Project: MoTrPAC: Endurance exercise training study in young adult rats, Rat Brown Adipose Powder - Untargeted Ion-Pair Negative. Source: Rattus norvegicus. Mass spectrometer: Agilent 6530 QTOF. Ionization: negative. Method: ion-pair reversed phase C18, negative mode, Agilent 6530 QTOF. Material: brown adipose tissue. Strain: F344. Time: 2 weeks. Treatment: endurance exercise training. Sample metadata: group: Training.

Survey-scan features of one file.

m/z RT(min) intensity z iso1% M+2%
706.996 7.91 2.3e3 - - -
746.990 7.91 2.1e3 - - -
505.975 7.93 3.6e3 - - -
508.950 7.93 2.6e3 - - -
747.065 7.93 2.4e3 - - -
492.984 7.94 6.7e3 - - -
983.994 7.94 3.8e3 1 25 -
527.962 7.94 2.7e3 - - -
577.962 7.94 2.5e3 - - -
613.070 7.94 2.1e3 - - -
1019.050 7.99 6.3e3 1 42 22
434.040 7.99 3.6e3 - - -
1056.039 7.99 3.6e3 - - -
510.942 7.99 2.3e3 - - -
96.963 7.99 2.1e3 - - -
1087.021 8.01 6.0e3 - - -
1034.061 8.01 6.0e3 1 31 -
447.950 8.01 3.9e3 - - -
795.973 8.01 3.6e3 - - -
450.992 8.01 3.0e3 - - -
738.998 8.01 2.7e3 - - -
1102.029 8.03 1.0e4 1 41 -
368.996 8.03 9.0e3 1 15 -
444.983 8.03 7.1e3 1 21 -
1065.572 8.03 4.5e3 1 31 -
801.989 8.03 4.4e3 1 41 -
214.166 8.03 4.3e3 - - -
459.988 8.03 4.0e3 1 26 -
1069.058 8.03 3.8e3 1 53 -
516.998 8.03 3.0e3 - - -
782.064 8.03 2.7e3 1 40 -
895.047 8.03 2.6e3 1 50 -
1058.575 8.03 2.6e3 - - -
453.967 8.03 2.4e3 - - -
1069.564 8.03 2.1e3 2 96 -
446.933 8.04 8.6e3 - - -
979.947 8.04 8.3e3 1 32 -
1117.039 8.04 7.5e3 1 55 -
810.982 8.04 4.8e3 1 30 -
748.029 8.04 4.7e3 1 39 -
461.943 8.04 3.8e3 - - -
78.954 8.04 3.5e3 - - -
1076.565 8.04 3.3e3 2 87 -
1073.579 8.04 2.3e3 - - -
532.007 8.04 2.2e3 - - -
519.016 8.04 2.1e3 - - -
607.027 8.04 2.0e3 - - -
816.999 8.06 6.9e3 - - -
384.006 8.06 6.7e3 1 18 -
1110.067 8.06 4.8e3 - - -
832.008 8.06 3.4e3 - - -
1111.047 8.06 3.1e3 - - -
1132.049 8.06 2.7e3 - - -
754.008 8.06 2.7e3 - - -
370.043 8.06 2.2e3 - - -
832.966 8.08 2.3e3 1 41 -
217.003 8.13 5.7e3 - - -
214.181 8.13 3.8e3 - - -
141.017 8.13 2.3e3 - - -
381.009 8.14 3.1e3 1 25 -
299.006 8.14 2.8e3 - - -
219.978 8.18 3.7e3 - - -
225.927 8.23 4.3e3 - - -
222.952 8.23 2.9e3 - - -
234.976 8.23 2.4e3 - - -
463.010 8.23 2.2e3 - - -
306.051 8.24 3.2e3 - - -
161.914 8.26 3.5e3 - - -
143.992 8.29 2.6e3 - - -
356.104 8.33 2.4e3 - - -
134.047 8.34 3.4e3 - - -
434.071 8.36 3.8e3 1 25 -
130.945 8.39 3.6e3 - - -
354.134 8.39 2.9e3 - - -
116.929 8.39 2.1e3 - - -
420.043 8.44 5.2e3 - - -
671.137 8.44 3.0e3 - - -
417.068 8.44 2.9e3 - - -
273.997 8.44 2.8e3 - - -
211.002 8.46 6.6e3 - - -
321.050 8.46 4.9e3 - - -
680.113 8.48 1.1e4 1 20 -
1027.174 8.49 9.7e3 1 38 -
1029.189 8.49 9.4e3 - - -
516.011 8.49 9.2e3 - - -
668.112 8.49 6.8e3 1 49 -
464.974 8.49 2.7e3 - - -
453.014 8.49 2.2e3 - - -
1096.100 8.51 5.3e3 1 44 55
707.135 8.51 4.9e3 - - -
737.083 8.51 4.0e3 1 38 -
1081.138 8.51 2.8e3 - - -
1054.198 8.51 2.2e3 - - -
749.038 8.51 2.1e3 - - -
606.085 8.51 2.1e3 - - -
518.069 8.51 2.1e3 - - -
791.088 8.53 7.1e3 - - -
368.038 8.53 6.8e3 - - -
60.010 8.53 5.7e3 - - -
59.803 8.53 5.1e3 - - -
461.997 8.53 4.3e3 1 25 57
709.128 8.53 3.9e3 - - -
1056.190 8.53 3.7e3 1 35 -
79.210 8.53 3.5e3 - - -
1070.649 8.53 3.5e3 - - -
100.809 8.53 3.1e3 - - -
102.108 8.53 3.0e3 - - -
62.335 8.53 2.7e3 - - -
80.685 8.53 2.7e3 - - -
81.814 8.53 2.4e3 - - -
75.178 8.53 2.3e3 - - -
60.169 8.53 2.1e3 - - -
81.931 8.53 2.1e3 - - -
1055.200 8.54 1.0e4 - - -
361.075 8.54 6.8e3 - - -
59.881 8.54 6.0e3 - - -
60.117 8.54 5.6e3 - - -
59.909 8.54 5.4e3 - - -
124.247 8.54 4.9e3 - - -
60.038 8.54 4.8e3 - - -
61.115 8.54 4.6e3 - - -
885.625 8.54 4.5e3 2 61 -
89.745 8.54 4.4e3 - - -
61.697 8.54 4.4e3 - - -
59.854 8.54 4.1e3 - - -
61.063 8.54 4.0e3 - - -
96.970 8.54 3.9e3 - - -
888.631 8.54 3.9e3 2 68 -
89.836 8.54 3.7e3 - - -
79.268 8.54 3.7e3 - - -
61.618 8.54 3.7e3 - - -
80.507 8.54 3.5e3 - - -
80.566 8.54 3.5e3 - - -
61.168 8.54 3.2e3 - - -
79.386 8.54 3.2e3 - - -
80.625 8.54 3.2e3 - - -
124.456 8.54 3.1e3 - - -
61.222 8.54 3.1e3 - - -
102.174 8.54 2.9e3 - - -
61.011 8.54 2.9e3 - - -
89.652 8.54 2.9e3 - - -
61.857 8.54 2.8e3 - - -
100.743 8.54 2.8e3 - - -
102.238 8.54 2.7e3 - - -
80.447 8.54 2.7e3 - - -
62.282 8.54 2.7e3 - - -
79.150 8.54 2.6e3 - - -
63.294 8.54 2.5e3 - - -
61.538 8.54 2.4e3 - - -
663.136 8.54 2.4e3 - - -
91.795 8.54 2.3e3 - - -
62.227 8.54 2.3e3 - - -
81.872 8.54 2.2e3 - - -
91.888 8.54 2.1e3 - - -
62.175 8.54 2.1e3 - - -
1062.665 8.56 9.0e3 1 23 -
78.960 8.56 8.3e3 - - -
793.045 8.56 8.1e3 - - -
300.107 8.56 6.2e3 - - -
1059.156 8.56 5.8e3 2 84 -
63.455 8.56 4.5e3 - - -
507.020 8.56 4.0e3 - - -
1140.105 8.56 3.6e3 1 48 33
459.196 8.56 3.0e3 - - -
666.109 8.56 2.9e3 - - -
63.374 8.56 2.6e3 - - -
1160.140 8.56 2.5e3 1 57 -
88.042 8.56 2.2e3 - - -
103.611 8.56 2.2e3 - - -
146.083 8.56 2.1e3 - - -
672.126 8.56 2.1e3 - - -
325.108 8.58 9.4e3 1 14 -
303.081 8.58 9.4e3 - - -
504.045 8.58 9.1e3 1 21 -
1073.155 8.58 5.2e3 2 89 -
443.986 8.58 4.6e3 - - -
1070.148 8.58 3.8e3 1 59 -
670.094 8.58 3.6e3 1 34 -
897.116 8.58 2.3e3 - - -
899.625 8.58 2.2e3 2 97 -
438.127 8.59 8.4e3 1 24 -
794.059 8.59 8.3e3 1 38 13
722.194 8.59 6.3e3 1 39 -
509.994 8.59 4.8e3 - - -
731.077 8.59 3.7e3 - - -
815.026 8.59 3.4e3 - - -
792.089 8.59 2.8e3 - - -
453.015 8.59 2.4e3 - - -
1017.279 8.59 2.2e3 - - -
510.061 8.61 6.2e3 - - -
513.036 8.61 5.5e3 - - -
813.073 8.61 5.0e3 1 33 -
1163.102 8.61 4.0e3 1 48 -
1100.115 8.61 3.6e3 1 51 19
526.028 8.61 3.4e3 - - -
375.131 8.61 3.3e3 - - -
816.043 8.61 3.1e3 - - -
1162.090 8.61 2.3e3 - - -
530.960 8.61 2.1e3 - - -
450.041 8.63 5.2e3 - - -
